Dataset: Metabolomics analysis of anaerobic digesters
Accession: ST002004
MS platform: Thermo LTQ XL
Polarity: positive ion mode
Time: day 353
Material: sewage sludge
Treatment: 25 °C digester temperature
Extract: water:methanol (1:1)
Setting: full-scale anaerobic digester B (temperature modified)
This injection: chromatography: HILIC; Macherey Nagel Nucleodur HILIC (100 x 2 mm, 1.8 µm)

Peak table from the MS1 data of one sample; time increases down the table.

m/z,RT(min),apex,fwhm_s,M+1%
83.060,13.85,9.9e3,8,-
146.980,13.85,7.6e3,8,-
200.011,13.85,7.6e3,8,-
325.073,13.87,3.4e4,15,-
164.122,13.87,1.1e4,20,-
104.107,13.88,2.0e4,4,-
330.897,13.90,9.9e3,6,-
259.060,13.90,8.6e3,8,-
165.109,13.91,2.6e5,6,6
98.975,13.91,2.9e4,13,-
200.013,13.91,1.3e4,19,-
274.273,13.91,1.0e4,13,-
120.966,13.92,9.8e4,42,-
170.128,13.92,2.1e4,11,-
114.091,13.92,1.7e4,25,-
90.525,13.92,1.1e4,26,-
65.019,13.92,1.0e4,4,-
258.971,13.92,7.9e3,10,-
104.992,13.94,3.8e4,17,-
326.068,13.94,2.2e4,22,-
146.099,13.94,1.5e4,53,-
164.079,13.94,1.4e4,12,-
325.069,13.94,1.3e4,5,-
496.956,13.94,9.9e3,14,-
163.132,13.94,9.8e3,6,-
164.116,13.95,3.2e4,31,-
77.071,13.95,2.1e4,41,-
546.398,13.95,9.3e3,14,-
286.108,13.97,2.6e4,12,-
98.975,13.97,2.0e4,8,-
267.172,13.97,9.5e3,11,-
406.202,13.98,8.4e3,9,-
98.975,14.00,2.4e4,12,-
164.120,14.00,1.3e4,20,-
199.180,14.00,1.1e4,36,-
123.091,14.01,3.9e5,6,-
200.019,14.01,4.5e4,10,-
178.125,14.01,4.4e4,28,-
268.098,14.01,2.4e4,16,-
109.076,14.01,9.5e3,9,-
165.109,14.03,2.9e5,4,-
256.951,14.03,1.9e4,4,-
166.116,14.03,1.2e4,7,-
146.094,14.04,2.0e4,6,-
105.042,14.06,1.8e4,8,-
165.115,14.06,1.4e4,83,-
324.061,14.06,8.1e3,11,-
325.072,14.07,2.9e4,13,-
164.079,14.07,1.7e4,28,-
164.140,14.07,1.5e4,9,-
274.273,14.07,1.0e4,5,-
243.287,14.09,1.1e4,5,-
262.981,14.10,2.5e4,10,-
158.984,14.10,2.2e4,9,-
309.099,14.10,1.5e4,13,-
199.001,14.10,1.4e4,67,-
164.121,14.10,1.3e4,7,-
158.012,14.12,1.9e5,18,-
96.921,14.12,1.6e4,44,-
200.012,14.12,1.3e4,19,-
122.964,14.12,8.1e3,12,-
200.019,14.13,4.0e4,15,-
153.090,14.13,1.2e4,8,-
420.279,14.13,9.9e3,10,-
200.009,14.13,8.0e3,7,-
158.985,14.15,1.6e4,4,-
117.113,14.15,1.1e4,28,-
464.306,14.15,8.5e3,12,-
101.071,14.18,5.3e4,83,-
131.162,14.18,9.5e3,7,-
255.990,14.19,1.9e4,12,-
158.980,14.19,1.0e4,8,-
98.000,14.19,1.0e4,9,-
201.019,14.19,9.8e3,12,-
310.091,14.19,8.4e3,15,-
98.975,14.21,3.1e4,14,-
192.052,14.21,1.1e4,42,-
114.091,14.22,2.0e4,25,-
177.006,14.22,1.3e4,19,-
164.121,14.22,1.2e4,8,-
480.279,14.22,1.0e4,11,-
257.968,14.22,8.7e3,9,-
165.109,14.24,3.0e5,23,-
370.295,14.25,1.4e4,80,-
146.980,14.25,1.1e4,38,-
320.978,14.25,8.6e3,8,-
197.955,14.25,7.4e3,4,-
61.047,14.27,1.2e4,20,-
324.060,14.28,9.1e3,16,-
98.975,14.29,3.4e4,4,-
158.987,14.29,1.2e4,4,-
207.159,14.29,1.1e4,19,-
267.171,14.29,7.8e3,6,-
200.032,14.31,1.2e4,15,-
139.992,14.31,1.1e4,22,-
243.287,14.31,1.0e4,14,-
524.305,14.31,9.0e3,7,-
219.013,14.31,7.2e3,12,-
325.072,14.32,2.7e4,13,-
105.042,14.32,2.2e4,36,-
143.994,14.32,1.3e4,19,-
256.939,14.32,1.1e4,33,-
124.086,14.32,8.4e3,12,-
302.304,14.34,8.9e3,5,-
109.076,14.34,8.9e3,8,-
164.106,14.35,7.9e4,8,-
414.321,14.35,1.7e4,28,-
159.015,14.35,8.6e3,12,-
165.050,14.37,3.3e4,27,-
165.107,14.37,2.4e4,17,-
142.034,14.37,1.4e4,24,-
60.057,14.37,1.2e4,32,-
355.944,14.37,1.1e4,8,-
223.010,14.37,1.0e4,18,-
192.544,14.37,9.7e3,29,-
157.998,14.37,9.3e3,13,-
496.955,14.37,7.7e3,16,-
82.970,14.37,7.2e3,13,-
326.067,14.38,2.4e4,18,-
166.113,14.38,1.7e4,67,-
82.026,14.38,1.5e4,4,-
262.042,14.38,1.4e4,37,-
66.149,14.38,1.3e4,42,-
59.073,14.38,7.3e3,22,-
282.013,14.41,2.9e4,20,-
164.140,14.41,1.3e4,11,-
301.008,14.43,1.9e4,31,-
300.024,14.43,9.5e3,8,-
185.046,14.44,1.8e4,12,-
102.033,14.46,8.3e3,7,-
124.024,14.46,7.1e3,14,-
165.109,14.47,2.7e5,10,-
158.012,14.47,2.7e5,14,-
164.113,14.47,6.1e4,7,-
200.028,14.47,2.9e4,14,-
114.091,14.47,2.0e4,18,-
175.118,14.47,1.9e4,17,-
241.529,14.47,1.5e4,10,-
268.103,14.47,1.4e4,35,-
199.180,14.47,1.1e4,21,-
164.095,14.47,8.3e3,5,-
184.045,14.49,9.0e4,18,7
183.061,14.49,3.7e4,19,-
164.119,14.49,1.9e4,7,-
201.072,14.49,1.7e4,14,-
204.141,14.49,1.5e4,75,-
305.087,14.49,1.3e4,10,-
356.939,14.49,1.2e4,6,-
105.042,14.50,1.5e4,8,-
139.991,14.50,1.4e4,8,-
98.000,14.50,7.9e3,15,-
77.071,14.52,2.0e4,36,-
325.073,14.53,2.0e4,10,-
155.153,14.53,9.3e3,20,-
286.106,14.55,1.6e4,19,-
64.015,14.55,1.5e4,8,-
324.061,14.55,7.3e3,14,-
98.975,14.56,3.7e4,5,-
202.056,14.56,2.0e4,23,-
192.052,14.56,1.5e4,11,-
243.287,14.56,9.7e3,21,-
96.921,14.56,9.6e3,6,-
257.976,14.56,8.8e3,12,-
98.965,14.56,8.8e3,20,-
237.978,14.58,3.2e4,99,-
317.989,14.58,2.8e4,50,-
286.118,14.58,2.2e4,6,-
326.068,14.58,1.8e4,17,-
301.984,14.58,1.5e4,20,-
302.304,14.58,9.5e3,6,-
194.660,14.58,8.9e3,44,-
65.019,14.58,8.1e3,10,-
163.132,14.59,1.2e4,35,-
158.012,14.61,3.0e5,5,-
164.097,14.61,1.2e4,10,-
168.123,14.62,1.0e4,15,-
436.943,14.62,7.4e3,5,-
158.984,14.63,2.8e4,8,-
307.488,14.63,2.5e4,28,-
153.090,14.63,9.9e3,12,-
258.971,14.63,8.6e3,8,-
218.996,14.65,3.8e4,26,-
241.528,14.65,3.1e4,7,-
170.128,14.65,2.5e4,13,-
81.520,14.65,2.4e4,38,-
177.006,14.65,1.9e4,8,-
572.941,14.66,2.2e4,16,-
146.093,14.66,2.1e4,25,-
114.091,14.66,1.6e4,24,-
139.991,14.66,1.6e4,14,-
261.047,14.66,1.6e4,38,-
356.939,14.66,1.3e4,16,-
165.109,14.68,3.1e5,9,-
204.015,14.68,7.4e4,68,-
474.974,14.68,3.3e4,38,-
256.952,14.68,1.7e4,35,-
102.033,14.68,1.5e4,12,-
208.557,14.68,1.3e4,38,-
287.116,14.69,9.9e4,22,8
277.477,14.69,3.0e4,22,-
